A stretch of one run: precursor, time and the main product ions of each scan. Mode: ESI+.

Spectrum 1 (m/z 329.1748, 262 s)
95.0858,126;
97.0649,108;
173.0596,145;
187.1117,117;
197.0956,117;
199.1118,301;
209.0960,322;
211.1117,264;
213.0912,218;
215.1067,310;
223.1116,159;
225.0909,117;
225.1274,161;
227.1066,427;
235.1120,116;
236.1196,193;
241.1585,221;
243.1015,236;
250.0990,169;
250.1349,176;
251.1063,413;
251.1425,636;
253.1225,124;
255.1382,160;
260.1189,152;
265.1584,303;
267.1374,138;
268.1458,150;
269.1531,616;
275.1425,346;
278.1299,427;
283.1695,358;
293.1537,715;
294.1567,133;
311.1642,386;
329.1745,1000

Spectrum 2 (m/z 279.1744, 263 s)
57.0706,69;
64.0139,138;
67.0550,68;
81.0704,100;
95.0860,108;
149.0234,219;
193.1011,103;
195.1168,438;
207.1173,66;
209.0961,84;
209.1329,96;
211.1118,960;
212.1145,90;
218.1091,177;
219.1167,322;
220.1233,138;
221.0969,268;
221.1322,473;
222.1357,65;
223.1116,1000;
224.1148,107;
231.1167,131;
235.1124,122;
235.1480,427;
236.1192,177;
236.1528,68;
236.1730,282;
237.1274,490;
237.1612,139;
246.1402,294;
250.1355,73;
251.1428,140;
261.1636,707;
262.1668,99;
264.1516,73;
279.1743,454

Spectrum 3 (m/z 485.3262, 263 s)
69.0704,279;
81.0704,669;
93.0704,408;
95.0860,813;
105.0702,421;
107.0859,869;
109.1015,686;
119.0855,682;
121.1013,795;
123.1170,299;
131.0856,305;
133.1012,1000;
135.1168,371;
137.0960,346;
145.1012,674;
147.1169,498;
149.0957,394;
149.1325,270;
157.1014,360;
159.1167,719;
161.1323,509;
163.1480,287;
171.1166,370;
173.1324,819;
175.1480,609;
185.1321,493;
187.1483,608;
191.1431,871;
197.1328,279;
199.1480,422;
201.1272,267;
201.1640,487;
203.1429,373;
211.1483,264;
467.3167,353;
485.3307,364

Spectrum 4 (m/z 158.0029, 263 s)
55.9351,172;
72.9377,33;
74.9381,60;
76.9335,36;
78.9975,193;
90.9482,33;
97.0080,252;
102.0917,35;
106.9922,1000;
107.9508,35;
115.9643,156;
117.9596,116;
125.0026,852;
128.9509,227;
135.9453,107;
146.9612,54

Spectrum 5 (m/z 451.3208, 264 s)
63.9773,574;
69.0704,383;
81.0705,511;
83.0859,419;
93.0704,342;
95.0859,1000;
105.0702,411;
107.0858,951;
109.1014,908;
119.0858,728;
121.1013,812;
123.1168,424;
133.1012,688;
135.0807,278;
135.1169,551;
145.1012,384;
147.1167,578;
149.1323,561;
157.1013,312;
159.1166,642;
161.1326,536;
163.1480,279;
171.1166,407;
173.1329,444;
175.1483,491;
185.1321,461;
187.1477,412;
189.1635,356;
191.1434,355;
197.1326,319;
199.1481,328;
201.1275,251;
201.1633,364;
203.1791,250;
211.1474,275;
225.1634,282

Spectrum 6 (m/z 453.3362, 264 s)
69.0705,472;
81.0704,587;
83.0861,338;
93.0703,492;
95.0859,1000;
105.0702,460;
107.0858,939;
109.1014,755;
119.0857,818;
121.1013,952;
123.1168,364;
133.1012,787;
135.1169,538;
145.1012,593;
147.1169,631;
149.0962,382;
149.1326,376;
157.1011,403;
159.1169,629;
161.0961,306;
161.1324,551;
163.1115,274;
171.1165,339;
173.1324,586;
175.1118,448;
175.1480,512;
177.1274,282;
185.1324,314;
187.1480,633;
189.1637,409;
199.1482,406;
201.1641,398;
205.1586,270;
213.1634,336;
217.1586,348;
453.3396,328

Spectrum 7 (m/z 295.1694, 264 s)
209.0960,113;
211.1116,1000;
212.1148,91;
239.1429,113;
277.1585,47;
295.1692,52

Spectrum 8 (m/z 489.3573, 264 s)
64.9004,150;
69.0705,643;
81.0704,300;
83.0858,147;
93.0702,166;
95.0858,470;
97.1015,127;
99.0444,1000;
105.0701,171;
107.0858,354;
109.1014,325;
119.0858,311;
121.1014,292;
123.0808,94;
123.1170,161;
133.1012,358;
135.1170,191;
139.0753,103;
145.1010,195;
147.1165,254;
149.0960,173;
149.1321,188;
151.1118,94;
153.0910,119;
159.1168,176;
161.1325,187;
163.1480,125;
167.1065,146;
173.1323,167;
175.1117,122;
175.1478,288;
179.1067,97;
187.1484,123;
189.1270,103;
189.1631,203;
201.1637,131

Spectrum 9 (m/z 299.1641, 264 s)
81.0704,59;
93.0703,104;
95.0859,227;
107.0859,54;
109.1013,56;
121.1013,64;
133.1012,35;
145.0284,109;
159.0441,48;
159.0804,47;
161.0596,72;
173.0597,38;
177.0912,35;
187.0753,112;
187.1116,48;
189.0911,37;
195.0650,125;
197.0961,43;
199.1111,38;
201.0909,39;
205.0858,45;
211.1120,79;
212.1154,110;
213.1268,36;
215.1066,145;
216.1102,44;
217.0863,49;
224.1151,51;
238.1326,67;
251.1381,55;
253.1586,168;
263.1447,51;
271.1697,67;
280.1777,76;
281.1538,280;
299.1642,1000

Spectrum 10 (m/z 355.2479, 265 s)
57.0704,172;
69.0705,375;
81.0704,507;
83.0859,200;
93.0702,244;
95.0495,159;
95.0859,812;
97.0652,166;
105.0702,476;
107.0858,296;
109.1017,360;
119.0857,693;
121.1013,391;
123.0802,184;
131.0860,403;
133.1015,337;
143.0858,162;
145.1011,488;
147.0805,296;
147.1165,376;
157.1011,242;
159.1170,432;
161.1324,252;
171.1162,337;
173.1329,187;
177.1622,118;
185.1325,230;
189.1274,441;
199.1479,266;
215.1799,298;
231.2103,395;
245.2256,153;
255.2104,394;
273.2210,1000;
274.2243,181;
301.2153,190

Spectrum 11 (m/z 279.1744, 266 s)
81.0705,57;
95.0859,165;
149.0231,132;
193.1012,85;
195.1170,281;
206.1087,66;
207.1166,71;
209.0966,156;
209.1324,197;
211.1118,618;
218.1089,133;
219.1167,239;
220.1225,92;
221.0972,187;
221.1320,264;
222.1038,132;
222.1376,57;
223.1117,1000;
224.1163,159;
231.1170,100;
232.1246,62;
235.1116,246;
235.1480,234;
236.1196,302;
236.1538,67;
237.1273,899;
237.1624,116;
238.1316,94;
246.1403,197;
249.1269,172;
250.1353,340;
251.1423,244;
261.1637,474;
262.1672,67;
264.1508,427;
279.1742,974

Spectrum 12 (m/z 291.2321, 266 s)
57.0707,234;
69.0704,501;
81.0704,605;
83.0860,207;
93.0704,329;
95.0859,718;
97.0652,215;
105.0702,670;
107.0858,440;
109.1014,467;
117.0700,217;
119.0858,639;
121.1014,291;
131.0856,641;
133.1012,465;
135.1167,202;
143.0856,266;
145.1012,768;
147.0805,324;
147.1168,527;
157.1010,394;
159.1169,358;
161.1325,366;
171.1166,355;
173.1324,220;
175.1120,312;
175.1478,244;
185.1324,219;
189.1277,359;
189.1634,244;
199.1478,240;
215.1791,202;
229.1952,198;
231.2108,1000;
255.2111,281;
273.2210,871

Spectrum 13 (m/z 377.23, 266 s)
67.0547,26;
69.0706,34;
81.0698,28;
93.0702,30;
95.0859,42;
98.0966,26;
105.0705,27;
120.9436,26;
123.1173,30;
133.1013,40;
146.9323,25;
165.1531,24;
377.2301,1000

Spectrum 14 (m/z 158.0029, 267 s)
55.9351,163;
72.9377,32;
74.9381,72;
76.9335,43;
78.9975,195;
90.9481,36;
97.0080,281;
102.0917,39;
106.9922,1000;
107.9507,41;
115.9643,191;
117.9597,140;
125.0026,929;
128.9508,239;
135.9454,113;
146.9613,58;
153.9559,34

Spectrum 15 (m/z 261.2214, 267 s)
57.0706,66;
67.0548,62;
69.0705,190;
81.0704,186;
83.0860,86;
93.0703,152;
95.0859,1000;
96.0892,59;
105.0701,196;
107.0858,244;
109.1014,102;
119.0856,189;
121.1014,187;
131.0854,105;
133.1013,142;
135.1169,89;
145.1012,139;
147.1168,215;
149.0961,125;
149.1324,138;
159.1168,138;
161.1324,85;
163.1481,51;
173.1324,131;
177.1272,61;
187.1479,97;
191.1429,91;
203.1795,86;
205.1587,109;
218.1087,135;
219.1165,118;
231.1169,119;
232.1235,55;
243.2106,159;
246.1402,193;
261.2209,561

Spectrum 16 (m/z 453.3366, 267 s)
55.0549,268;
69.0704,459;
81.0704,375;
83.0496,268;
83.0860,615;
93.0703,245;
95.0859,611;
97.1015,785;
105.0702,323;
107.0858,723;
109.1014,485;
119.0857,694;
121.1013,761;
123.1167,260;
133.1012,1000;
135.1168,525;
145.1012,303;
147.1168,768;
149.1325,246;
157.1012,255;
159.1169,476;
161.1325,470;
163.1116,292;
163.1480,235;
171.1166,241;
173.1324,534;
175.1116,299;
175.1480,618;
187.1480,390;
189.1637,475;
193.1221,285;
199.1481,218;
213.1638,248;
231.1738,229;
235.1691,323;
311.2361,249

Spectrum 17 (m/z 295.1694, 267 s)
95.0859,43;
209.0961,105;
211.1117,1000;
212.1151,92;
239.1428,132;
253.1218,36;
277.1585,59;
295.1692,60

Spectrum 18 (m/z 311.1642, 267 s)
63.9826,59;
95.0859,76;
107.0858,98;
121.1013,55;
145.1013,43;
159.1167,95;
161.1325,43;
185.0959,46;
197.0960,111;
199.1118,83;
209.0962,96;
211.1119,141;
212.1190,78;
215.1065,49;
223.1116,85;
225.0920,71;
225.1271,178;
227.1065,379;
236.1197,58;
237.1277,86;
238.1346,42;
239.1430,74;
241.1217,63;
241.1580,72;
250.1341,76;
251.1428,100;
252.1495,57;
265.1585,185;
267.1386,46;
269.1174,57;
269.1530,86;
275.1433,43;
283.1687,45;
293.1533,140;
296.1410,51;
311.1639,1000

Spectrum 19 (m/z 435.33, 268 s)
69.0705,679;
81.0705,545;
83.0861,391;
93.0704,250;
95.0860,571;
107.0858,451;
109.1016,577;
119.0857,345;
121.1014,583;
123.1170,361;
133.1013,606;
135.1169,398;
145.1013,256;
147.1169,367;
149.1326,247;
157.1012,347;
159.1170,439;
161.1325,329;
171.1169,345;
173.1326,376;
183.1169,253;
185.1324,260;
187.1482,317;
197.1325,336;
199.1483,393;
209.1325,249;
211.1480,334;
223.1484,372;
229.1589,305;
233.1904,288;
265.1951,278;
349.2527,377;
375.2669,361;
393.2772,480;
417.3155,427;
435.3260,1000

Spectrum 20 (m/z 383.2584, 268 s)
67.0549,182;
81.0704,291;
83.0497,189;
93.0704,267;
95.0860,341;
105.0703,365;
107.0859,592;
109.1015,342;
119.0858,935;
121.1016,417;
133.1012,559;
135.1173,205;
145.1013,223;
147.0807,157;
147.1169,269;
149.0962,291;
157.1012,271;
159.1169,1000;
161.0965,266;
161.1326,908;
163.1121,185;
165.0910,259;
167.1067,162;
171.1170,433;
173.1326,389;
175.1120,223;
175.1483,230;
179.1067,730;
185.1328,253;
193.1225,173;
203.1433,151;
213.1270,197;
231.1383,147;
323.2365,375;
365.2478,220;
383.2593,208

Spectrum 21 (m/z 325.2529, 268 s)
55.0550,70;
69.0705,106;
81.0705,127;
83.0498,144;
83.0861,107;
93.0704,136;
95.0861,191;
105.0703,112;
107.0859,316;
109.1016,353;
119.0859,167;
121.1015,1000;
123.1171,138;
133.1013,189;
135.1170,172;
145.1015,99;
147.1170,150;
157.1013,89;
159.1170,219;
161.1326,242;
171.1173,165;
173.1326,434;
175.1483,158;
185.1323,78;
187.1483,106;
199.1486,64;
203.1432,67;
213.1639,179;
215.1796,78;
227.1793,141;
241.1950,85;
269.1909,73;
283.2055,70;
283.2420,87;
307.2425,63;
325.2528,386

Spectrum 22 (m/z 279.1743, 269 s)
81.0706,58;
95.0860,78;
149.0235,59;
193.1013,106;
195.1170,503;
206.1091,74;
207.1167,100;
209.0965,89;
209.1325,108;
211.1120,1000;
212.1154,86;
218.1091,208;
219.1167,339;
220.1239,119;
221.0973,252;
221.1324,474;
222.1020,63;
222.1355,59;
223.1119,990;
224.1155,103;
231.1170,165;
232.1238,77;
235.1127,127;
235.1482,470;
236.1195,192;
236.1535,89;
237.1276,521;
237.1633,172;
238.1314,62;
246.1406,293;
250.1355,59;
251.1428,177;
261.1639,827;
262.1682,103;
264.1508,60;
279.1744,444

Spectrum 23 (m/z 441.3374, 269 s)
69.0706,340;
81.0706,612;
83.0862,334;
93.0703,485;
95.0860,1000;
97.1017,246;
105.0703,437;
107.0860,901;
109.1016,740;
119.0858,570;
121.1015,921;
123.1169,302;
131.0858,244;
133.1014,708;
135.1170,823;
145.1014,520;
147.1171,666;
149.0961,191;
149.1328,421;
157.1011,205;
159.1168,392;
161.1328,453;
163.1481,411;
171.1170,277;
173.1328,390;
175.1483,525;
177.1637,324;
185.1324,382;
187.1483,679;
189.1639,495;
199.1485,333;
201.1643,407;
203.1428,217;
203.1800,187;
205.1595,202;
217.1583,191

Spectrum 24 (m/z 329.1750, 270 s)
55.0549,55;
69.0705,55;
83.0861,56;
93.0704,43;
95.0859,52;
98.9845,105;
121.1018,42;
133.1015,53;
177.0908,52;
185.0960,38;
197.0967,51;
199.1122,66;
201.0905,81;
209.0964,89;
211.1118,58;
213.0910,56;
215.1071,44;
223.1119,67;
225.0914,47;
225.1274,57;
227.1068,271;
239.1433,52;
241.1224,48;
241.1591,60;
243.1014,58;
250.1346,40;
251.1442,71;
265.1585,69;
267.1385,47;
269.1181,50;
269.1538,106;
283.1687,62;
293.1534,117;
311.1641,1000;
312.1681,137;
329.1756,117

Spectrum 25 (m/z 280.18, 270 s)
193.1014,97;
195.1170,464;
196.1203,150;
206.1085,71;
207.1163,80;
209.0965,72;
209.1324,91;
211.1118,1000;
212.1152,324;
218.1090,183;
219.1164,333;
220.1218,186;
221.0970,249;
221.1322,449;
222.1012,92;
222.1358,171;
223.1118,863;
224.1151,329;
231.1168,145;
232.1224,97;
233.1311,53;
235.1125,100;
235.1482,379;
236.1190,159;
236.1527,200;
237.1270,466;
237.1637,158;
238.1310,188;
238.1674,68;
246.1403,248;
247.1437,113;
251.1427,126;
252.1466,58;
261.1638,657;
262.1671,302;
280.1777,183

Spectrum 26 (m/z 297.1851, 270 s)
55.0550,168;
83.0861,142;
173.0958,38;
185.0966,45;
195.1171,86;
197.0962,55;
199.1115,83;
209.0960,52;
211.1118,1000;
212.1149,148;
215.1069,60;
219.1169,40;
221.1326,65;
223.1120,101;
227.1069,51;
235.1484,71;
237.1266,84;
239.1427,48;
246.1397,40;
261.1640,107;
279.1743,94;
297.1847,53

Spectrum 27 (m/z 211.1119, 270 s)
155.0858,16;
167.0852,11;
168.0933,32;
169.1012,7;
178.0775,8;
181.0648,82;
182.0687,9;
183.1168,42;
193.1012,37;
195.0803,18;
196.0883,223;
197.0917,23;
211.1118,1000

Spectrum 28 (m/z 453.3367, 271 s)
55.0548,383;
64.0165,792;
69.0705,531;
81.0704,499;
83.0497,348;
83.0861,669;
93.0703,297;
95.0859,929;
97.1016,967;
105.0703,269;
107.0858,787;
109.1014,664;
119.0857,895;
121.1014,875;
123.1171,382;
125.0961,317;
133.1012,1000;
135.1172,574;
145.1011,499;
147.1167,904;
149.0961,276;
149.1324,293;
157.1013,365;
159.1169,571;
161.0959,313;
161.1324,574;
163.1483,351;
171.1166,359;
173.1328,684;
175.1116,334;
175.1482,692;
187.1482,545;
189.1638,558;
201.1639,290;
235.1697,295;
311.2376,271

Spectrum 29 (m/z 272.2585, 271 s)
57.0706,160;
58.0658,360;
71.0861,88;
85.1017,47;
104.0709,563;
272.2582,1000

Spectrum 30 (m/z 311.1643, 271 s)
57.0706,116;
69.0704,76;
81.0704,103;
95.0858,128;
98.0969,223;
109.1014,81;
119.0856,81;
169.1005,134;
173.0593,146;
197.0961,360;
199.1120,135;
209.0962,262;
209.1173,561;
211.1110,110;
213.0911,150;
223.1116,168;
225.0909,1000;
226.0952,116;
227.1066,886;
228.1098,75;
235.1122,69;
237.1102,149;
239.1060,107;
241.1226,71;
250.1351,99;
251.1078,110;
251.1424,176;
253.1222,80;
265.1582,317;
267.1375,72;
275.1430,220;
278.1307,149;
283.1689,106;
293.1535,543;
294.1566,80;
311.1641,955

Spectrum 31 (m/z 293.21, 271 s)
55.0550,184;
67.0548,294;
69.0705,265;
71.0861,711;
79.0548,189;
81.0705,320;
83.0859,235;
91.0546,261;
93.0704,402;
95.0497,296;
95.0859,357;
99.0806,333;
105.0701,167;
107.0494,323;
107.0859,231;
109.1015,145;
117.0701,135;
119.0858,159;
121.1014,194;
131.0857,165;
133.1011,227;
135.1171,149;
145.1012,177;
149.0962,170;
151.1118,1000;
159.1168,176;
161.0961,302;
163.1117,371;
173.0960,148;
177.1274,405;
201.0911,184;
250.1339,161;
251.1414,140;
265.1586,236;
275.2003,140;
278.1296,263

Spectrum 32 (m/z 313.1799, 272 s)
69.0705,136;
83.0862,59;
95.0858,88;
97.0652,231;
111.0808,66;
147.0805,72;
159.0804,65;
173.0961,92;
185.0961,124;
187.0752,97;
197.0961,311;
198.1009,116;
199.1119,127;
201.0909,101;
209.0959,281;
211.1117,1000;
212.1157,112;
213.1266,61;
215.1063,57;
223.1117,56;
225.0914,108;
225.1269,171;
226.0945,194;
227.1069,308;
237.1273,130;
239.1060,58;
239.1421,65;
253.1222,140;
253.1585,131;
255.1378,119;
262.1349,56;
267.1740,152;
277.1582,81;
295.1689,108;
297.1477,58;
313.1795,197

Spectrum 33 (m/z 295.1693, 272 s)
69.0705,59;
83.0497,40;
95.0859,59;
97.0652,42;
107.0858,60;
159.0804,53;
171.0807,52;
173.0960,38;
185.0960,70;
187.0754,92;
197.0962,159;
198.1029,40;
199.1116,47;
209.0961,149;
211.1117,1000;
212.1157,120;
221.0959,58;
223.1118,63;
224.1179,36;
225.1273,202;
235.1117,67;
237.1271,125;
238.1341,46;
239.1065,56;
239.1426,82;
248.1194,53;
251.1428,61;
252.1504,78;
253.1221,177;
253.1583,109;
262.1350,141;
267.1742,290;
268.1773,38;
277.1587,151;
280.1453,86;
295.1692,306

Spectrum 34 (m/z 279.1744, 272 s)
67.0549,179;
69.0706,117;
81.0704,307;
93.0705,96;
95.0859,246;
107.0857,102;
109.1018,106;
121.1010,117;
135.1163,87;
149.0233,220;
193.1012,93;
195.1167,432;
209.1317,123;
211.1118,989;
212.1153,103;
218.1089,216;
219.1168,370;
220.1234,161;
221.0970,254;
221.1321,478;
223.1116,1000;
224.1150,92;
231.1166,124;
232.1237,111;
235.1124,103;
235.1479,457;
236.1186,230;
236.1525,89;
237.1273,549;
237.1630,180;
246.1405,272;
251.1434,143;
261.1637,750;
262.1676,101;
263.1382,99;
279.1743,488

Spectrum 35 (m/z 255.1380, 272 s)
97.0653,39;
109.0651,20;
119.0856,12;
145.0649,12;
147.0804,68;
159.0805,26;
171.0805,67;
185.0961,46;
194.1087,14;
197.0961,332;
198.1002,42;
199.1117,27;
204.0935,11;
209.0962,70;
209.1324,31;
211.1117,59;
212.1161,80;
213.0930,12;
213.1280,29;
219.1171,36;
222.1040,111;
223.1078,17;
227.1068,61;
227.1419,24;
237.1273,160;
238.1305,21;
240.1145,73;
255.1378,1000

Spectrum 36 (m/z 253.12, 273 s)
182.0811,68;
197.0960,35;
210.0758,73;
211.1115,1000;
212.1148,105;
225.1271,45;
253.1219,144

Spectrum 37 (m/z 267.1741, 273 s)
69.0704,55;
83.0860,34;
93.0702,31;
95.0858,58;
107.0856,51;
119.0859,45;
121.1012,38;
145.1005,35;
147.0803,53;
155.0855,32;
159.0803,35;
161.0961,41;
169.1010,71;
171.1171,32;
173.0957,55;
183.1167,87;
185.0963,51;
185.1320,49;
197.0957,172;
197.1322,93;
198.1028,52;
199.1118,61;
211.1115,686;
211.1476,85;
212.1164,102;
224.1189,40;
225.1272,499;
225.1607,76;
226.1313,69;
237.1270,209;
238.1338,72;
239.1426,490;
240.1461,62;
252.1505,501;
253.1536,63;
267.1740,1000

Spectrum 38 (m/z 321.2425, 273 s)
67.0549,263;
81.0704,722;
93.0704,277;
95.0860,1000;
105.0703,322;
107.0860,692;
109.1015,837;
119.0860,385;
121.1015,522;
123.1172,226;
133.1013,532;
135.1170,547;
145.1015,289;
147.1168,473;
149.1326,930;
151.1115,317;
159.1169,415;
161.1327,791;
163.1483,375;
173.1327,399;
175.1483,586;
185.1324,254;
187.1484,344;
201.1635,289;
217.1953,214;
231.2111,299;
243.2106,212;
245.2264,288;
255.2111,428;
257.2265,885;
267.2106,579;
273.2212,524;
275.2367,252;
285.2212,759;
303.2326,287;
321.2431,368

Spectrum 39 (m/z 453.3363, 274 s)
69.0705,278;
81.0705,420;
83.0497,231;
83.0861,384;
93.0702,460;
95.0860,914;
97.1016,414;
105.0700,463;
107.0859,778;
109.1017,649;
119.0857,912;
121.1014,775;
123.1171,405;
131.0857,279;
133.1012,1000;
135.0807,232;
135.1169,510;
145.1013,545;
147.1171,746;
157.1013,298;
159.1171,779;
161.1326,575;
163.1484,338;
171.1168,336;
173.1324,619;
175.1120,216;
175.1479,473;
185.1328,374;
187.1483,720;
189.1645,549;
199.1478,383;
201.1643,780;
203.1433,235;
203.1801,293;
205.1589,235;
213.1642,317

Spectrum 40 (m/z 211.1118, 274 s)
63.9549,24;
141.0700,7;
143.0853,6;
155.0855,25;
165.0700,6;
167.0854,21;
168.0932,33;
169.1012,17;
178.0769,14;
181.0648,75;
181.0994,10;
182.0691,7;
182.0811,9;
183.0813,13;
183.1169,60;
184.1211,7;
193.1013,61;
194.1048,8;
195.0805,24;
196.0883,194;
197.0919,25;
211.1118,1000

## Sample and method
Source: Euphorbiaceae
Instrument: Q-Exactive Plus
Study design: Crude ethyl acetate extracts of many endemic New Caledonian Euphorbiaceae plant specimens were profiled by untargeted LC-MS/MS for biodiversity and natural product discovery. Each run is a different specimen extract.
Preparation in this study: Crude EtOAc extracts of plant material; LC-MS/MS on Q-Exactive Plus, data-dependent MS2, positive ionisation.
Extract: ethyl acetate
Method: Q-Exactive Plus, ddMS2, positive mode
Material: plant crude extract
Setting: New Caledonia
Project: New Caledonian Euphorbiaceae part2
MassIVE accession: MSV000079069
